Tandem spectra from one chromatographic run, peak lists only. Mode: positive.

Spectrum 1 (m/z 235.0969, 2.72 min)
Peak m/z	I
120.081	3
145.076	1
146.097	2
147.081	3
147.092	15
148.095	1
149.060	3
161.060	9
161.097	2
161.107	5
173.071	4
175.076	3
189.055	3
189.103	17
190.087	3
190.106	2
190.123	2
191.082	69
191.107	2
192.085	7
193.087	3
207.113	2
217.050	2
217.097	100
218.082	2
218.101	14
218.118	2
219.102	2

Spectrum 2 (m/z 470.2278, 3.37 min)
Peak m/z	I
86.097	1
108.044	1
122.060	2
124.076	2
138.092	1
166.087	3
168.066	7
180.102	100
181.106	5
301.155	11
302.158	2
303.171	14
328.118	1
345.145	5
346.129	4
347.160	27
348.164	3

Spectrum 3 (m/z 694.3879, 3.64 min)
Peak m/z	I
60.045	5
124.076	4
162.092	3
166.086	15
180.102	4
192.102	5
206.118	96
207.122	20
208.097	100
208.124	3
209.101	9
218.118	33
219.121	10
220.097	15
249.124	3
261.124	4
279.134	11
291.171	9
301.155	30
302.159	9
331.201	5
333.181	10
341.186	5
343.166	25
344.169	7
381.181	5
404.218	16
405.221	3

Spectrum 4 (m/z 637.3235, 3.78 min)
Peak m/z	I
81.034	1
91.891	1
124.076	6
148.076	1
164.071	3
166.086	3
168.066	4
180.102	100
181.106	12
271.145	1
301.155	3
303.171	28
304.174	5
343.165	5
344.173	3
347.160	25
348.164	6
468.251	1

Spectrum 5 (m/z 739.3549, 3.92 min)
Peak m/z	I
86.097	2
124.076	3
162.091	9
166.087	23
180.102	9
206.082	6
206.118	2
208.097	97
209.100	10
242.082	3
260.092	5
264.087	3
278.102	2
288.087	8
291.171	4
296.114	4
301.154	3
306.098	13
306.134	4
307.101	2
308.113	2
324.108	100
325.111	16
329.186	5
333.181	3
343.165	15
344.169	4
449.193	2

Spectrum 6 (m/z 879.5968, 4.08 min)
Peak m/z	I
52.992	5
66.921	4
73.007	5
73.941	5
81.034	6
111.123	5
119.928	6
120.115	6
159.830	7
172.928	5
291.053	6
304.934	6
429.261	26
430.266	12
473.324	100
474.328	31
647.711	6

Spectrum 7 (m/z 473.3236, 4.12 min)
Peak m/z	I
69.070	6
79.054	5
81.034	11
81.070	8
85.065	6
91.890	7
93.070	9
95.049	6
95.086	9
105.070	6
107.086	9
109.101	13
119.086	9
121.102	8
131.086	6
133.101	6
137.097	5
147.117	6
159.118	6
165.092	11
173.097	5
175.149	6
180.102	5
185.133	5
191.107	5
217.123	7
221.154	6
473.324	100

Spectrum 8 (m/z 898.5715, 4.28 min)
Peak m/z	I
80.948	12
82.945	5
95.086	2
107.086	2
135.117	3
145.102	3
147.117	3
149.133	2
159.117	3
195.139	2
199.149	2
209.133	3
213.164	5
215.180	3
245.154	4
319.242	5
321.258	2
337.253	7
339.269	5
355.263	100
356.267	24
357.279	34
358.283	8
373.274	57
374.277	12
391.284	2
392.316	3
426.322	10

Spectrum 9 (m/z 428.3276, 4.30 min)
Peak m/z	I
81.070	2
95.086	2
105.070	2
107.086	2
145.102	3
146.105	2
147.117	3
148.120	2
159.117	3
160.120	3
199.149	2
200.152	3
210.136	2
213.164	3
214.168	5
228.147	3
228.183	3
242.199	2
245.154	2
246.157	4
320.246	5
338.256	7
355.263	7
356.267	100
357.270	27
358.273	2
374.277	32
375.280	10

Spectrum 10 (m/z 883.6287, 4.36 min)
Peak m/z	I
91.889	10
150.012	4
180.102	6
211.777	4
286.177	4
347.156	4
409.334	4
431.278	11
461.996	4
475.340	100
476.344	28
556.445	5
578.787	4
617.786	4
662.402	4
761.270	4
827.224	4
841.060	4
877.023	4

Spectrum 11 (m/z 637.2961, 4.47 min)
Peak m/z	I
51.969	2
74.053	2
91.889	4
128.835	2
135.013	3
135.108	2
144.834	2
180.102	3
210.051	7
211.058	11
212.067	13
213.069	5
224.066	98
225.070	10
253.916	3
278.204	2
285.007	3
305.019	3
313.153	30
314.156	4
335.134	100
335.155	6
336.137	18
345.155	3
347.134	27
348.137	4
520.823	3
630.160	3

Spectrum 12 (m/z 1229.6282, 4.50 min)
Peak m/z	I
146.058	7
188.069	2
202.084	67
203.088	6
210.050	4
211.058	3
212.066	4
224.066	54
254.731	2
281.162	3
313.153	100
314.155	13
325.153	23
326.156	4
335.134	64
336.138	9
339.836	2
345.155	2
347.135	18
381.843	2
537.253	2
615.315	5
637.298	5
734.069	2
781.318	2
1018.328	3
1049.089	3
1165.311	3

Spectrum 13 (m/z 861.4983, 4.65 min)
Peak m/z	I
64.972	2
80.948	59
81.057	2
82.945	8
150.853	2
183.903	2
273.944	2
302.849	2
305.695	2
309.258	6
337.254	2
355.264	7
373.273	11
374.280	2
391.284	10
413.267	12
414.271	3
435.225	2
435.249	100
436.252	25
471.225	29
472.229	12
473.224	7
638.072	2
638.280	2
645.506	2
733.468	2
761.547	2

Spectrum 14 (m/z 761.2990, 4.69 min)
Peak m/z	I
59.042	3
91.890	19
100.134	4
110.051	4
241.134	91
242.137	14
253.234	6
281.130	6
283.143	5
287.139	6
299.139	100
300.143	17
373.163	8
457.162	10
475.172	77
476.175	20
549.315	6

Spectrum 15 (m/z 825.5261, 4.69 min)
Peak m/z	I
55.903	1
91.890	1
102.125	1
139.820	1
145.102	2
283.264	1
309.259	5
337.253	2
355.264	4
373.275	5
374.279	1
385.220	1
391.285	2
413.267	11
414.271	2
416.347	1
435.249	100
436.252	28
436.342	9
437.253	2
551.924	2
654.282	2
795.681	1
808.056	2

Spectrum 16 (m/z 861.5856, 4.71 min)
Peak m/z	I
53.918	1
54.960	2
79.998	1
80.948	14
91.888	2
91.890	4
141.031	2
168.818	2
192.982	2
275.777	2
303.709	2
312.019	2
357.302	2
409.765	2
413.267	54
414.270	11
420.732	2
435.248	34
436.253	7
471.225	8
471.308	100
471.342	4
472.312	27
473.222	3
473.323	3
731.982	3
809.146	2

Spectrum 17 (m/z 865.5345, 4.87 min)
Peak m/z	I
80.948	100
82.945	12
357.280	5
473.241	12
474.244	4
475.238	2

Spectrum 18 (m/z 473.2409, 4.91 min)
Peak m/z	I
69.070	2
80.948	100
81.070	3
82.945	14
91.890	1
93.070	1
95.086	3
97.101	1
107.086	1
111.081	2
119.086	1
121.101	1
133.066	1
133.102	2
149.097	1
159.117	1
161.096	1
165.091	3
171.878	1
178.165	1
180.914	1
200.101	1
205.123	1
316.378	1
437.264	10
438.267	1
449.260	1
473.242	2

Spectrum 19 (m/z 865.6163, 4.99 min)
Peak m/z	I
62.050	1
63.085	1
80.948	100
82.945	35
91.888	1
94.912	1
136.110	1
245.863	1
268.780	2
414.268	3
415.282	2
435.248	2
436.247	1
436.696	1
437.265	14
438.268	3
473.242	20
473.324	97
474.246	6
474.327	33
475.205	1
475.238	7
475.329	4
509.091	2
657.794	1

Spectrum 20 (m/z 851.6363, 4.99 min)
Peak m/z	I
50.926	3
51.038	4
94.000	4
97.927	4
105.070	3
106.871	4
177.141	4
253.090	4
279.334	5
357.788	4
370.841	5
413.267	13
414.270	18
415.282	14
432.415	5
457.326	5
459.345	100
460.348	32
546.925	4
732.448	5
785.814	5

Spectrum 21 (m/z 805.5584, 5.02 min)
Peak m/z	I
109.012	1
222.791	2
318.373	2
331.906	2
413.238	3
413.267	100
414.270	36
415.282	19
416.283	2
563.458	2
687.453	2

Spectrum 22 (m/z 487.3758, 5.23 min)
Peak m/z	I
81.070	5
85.924	5
90.977	9
97.008	5
112.890	5
128.871	5
157.814	6
273.809	5
347.281	6
461.667	6
485.794	6
487.376	100

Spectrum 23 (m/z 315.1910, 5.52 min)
Peak m/z	I
64.978	8
81.070	5
91.890	6
95.086	12
121.065	5
123.081	13
134.061	6
149.060	8
165.831	5
216.027	6
315.191	100

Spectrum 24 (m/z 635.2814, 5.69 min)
Peak m/z	I
57.898	4
59.993	5
61.987	5
88.904	5
178.817	5
211.059	14
212.066	18
224.066	94
225.069	10
226.952	13
303.724	6
322.840	5
335.135	100
336.138	15
347.135	19
427.306	6
447.239	6
598.797	6

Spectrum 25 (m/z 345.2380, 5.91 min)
Peak m/z	I
50.957	1
61.922	1
69.070	1
71.057	1
76.040	1
81.070	1
89.060	1
90.977	1
91.890	2
109.101	1
113.060	1
119.086	2
147.192	1
151.855	1
163.793	1
192.184	1
233.227	1
274.310	1
275.151	1
308.162	1
345.238	100

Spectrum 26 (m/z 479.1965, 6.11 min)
Peak m/z	I
58.965	2
76.975	2
95.086	4
108.900	2
109.101	3
123.081	2
142.856	2
165.091	21
170.093	2
221.079	2
312.688	3
317.246	2
342.854	2
343.222	100
344.226	21
432.034	2
470.092	2

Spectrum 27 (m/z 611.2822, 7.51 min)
Peak m/z	I
91.890	10
92.108	7
131.070	7
180.178	6
221.943	7
257.149	7
279.146	8
298.894	7
311.137	100
312.140	19
323.136	13
420.803	8
596.359	7

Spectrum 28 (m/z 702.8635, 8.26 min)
Peak m/z	I
84.012	1
90.977	46
100.103	1
110.020	1
142.133	1
158.964	58
226.952	100
227.955	4
242.926	2
256.737	1
260.290	1
294.939	4
303.686	1
313.206	1
314.957	1
346.020	1
362.927	13
373.171	1
435.042	1
487.852	1
507.278	1
511.995	1
529.388	1
698.050	2

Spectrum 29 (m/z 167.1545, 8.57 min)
Peak m/z	I
56.965	1
84.960	100
85.963	1
102.970	20
120.981	8
125.987	3
126.972	1
143.997	6
146.030	2
167.155	11

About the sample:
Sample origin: Homo sapiens
Instrument: Q Exactive
Preparation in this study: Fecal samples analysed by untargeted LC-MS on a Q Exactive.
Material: feces
Clinical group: inflammatory bowel disease
Dataset: IBD Stool Samples Metabolomics
Keywords: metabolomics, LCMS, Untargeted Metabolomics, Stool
